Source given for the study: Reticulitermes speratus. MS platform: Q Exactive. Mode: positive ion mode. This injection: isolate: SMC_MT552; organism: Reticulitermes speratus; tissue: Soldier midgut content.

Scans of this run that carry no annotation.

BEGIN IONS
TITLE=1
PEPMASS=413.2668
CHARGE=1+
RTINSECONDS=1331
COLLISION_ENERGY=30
51.918 361
57.970 330
90.977 450
103.017 402
135.960 425
251.004 513
269.015 999
END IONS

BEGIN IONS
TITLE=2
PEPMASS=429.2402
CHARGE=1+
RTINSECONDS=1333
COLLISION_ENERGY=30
63.062 759
136.050 770
273.027 799
419.688 999
END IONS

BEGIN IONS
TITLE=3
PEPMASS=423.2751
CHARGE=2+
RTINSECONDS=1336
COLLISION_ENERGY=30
73.029 111
80.055 175
89.060 999
91.595 316
133.087 680
149.023 110
164.304 108
177.112 191
591.539 121
651.409 116
END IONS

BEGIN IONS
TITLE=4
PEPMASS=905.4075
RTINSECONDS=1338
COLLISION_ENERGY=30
91.055 249
119.086 999
120.090 404
650.213 114
651.213 131
690.251 123
691.251 212
769.297 131
809.331 158
887.370 125
END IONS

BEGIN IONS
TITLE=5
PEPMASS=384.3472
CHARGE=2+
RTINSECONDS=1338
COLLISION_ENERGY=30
69.070 285
91.590 300
91.595 771
142.966 298
163.601 285
174.986 803
217.032 625
338.342 999
438.118 345
612.063 373
END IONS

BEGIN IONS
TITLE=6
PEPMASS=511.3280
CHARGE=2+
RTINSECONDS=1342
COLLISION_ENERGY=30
73.029 91
80.055 111
87.045 93
89.061 999
91.594 535
102.068 97
124.081 144
133.087 819
177.113 227
252.955 77
END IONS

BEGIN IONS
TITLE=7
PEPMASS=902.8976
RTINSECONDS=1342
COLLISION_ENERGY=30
91.055 217
119.086 999
571.165 111
649.213 190
689.243 235
690.249 100
767.291 161
768.295 97
807.322 129
885.371 114
END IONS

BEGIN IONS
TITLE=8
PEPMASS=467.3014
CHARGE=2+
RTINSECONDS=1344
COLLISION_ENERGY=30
73.029 123
80.055 132
87.045 137
89.061 999
102.068 92
133.086 798
146.094 60
149.118 68
155.099 60
177.112 298
END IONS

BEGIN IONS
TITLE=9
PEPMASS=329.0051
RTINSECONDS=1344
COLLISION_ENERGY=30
57.076 22
90.977 30
98.985 999
139.113 23
159.042 49
174.993 70
176.990 40
184.970 218
227.017 60
END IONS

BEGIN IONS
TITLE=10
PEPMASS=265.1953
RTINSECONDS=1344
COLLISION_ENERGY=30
84.961 562
97.008 999
102.971 118
127.073 529
139.055 219
139.073 555
145.017 123
163.028 306
181.101 104
205.075 106
END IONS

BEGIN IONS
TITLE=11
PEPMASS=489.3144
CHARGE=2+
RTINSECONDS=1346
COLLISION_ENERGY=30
73.029 112
80.055 131
87.045 175
89.061 999
91.592 115
102.068 120
124.081 101
133.086 690
155.100 126
177.113 265
END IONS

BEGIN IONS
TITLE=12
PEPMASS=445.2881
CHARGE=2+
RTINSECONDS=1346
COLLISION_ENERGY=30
73.029 87
80.055 109
87.045 130
89.061 999
91.594 79
102.068 99
133.086 868
155.099 76
177.113 342
221.139 71
END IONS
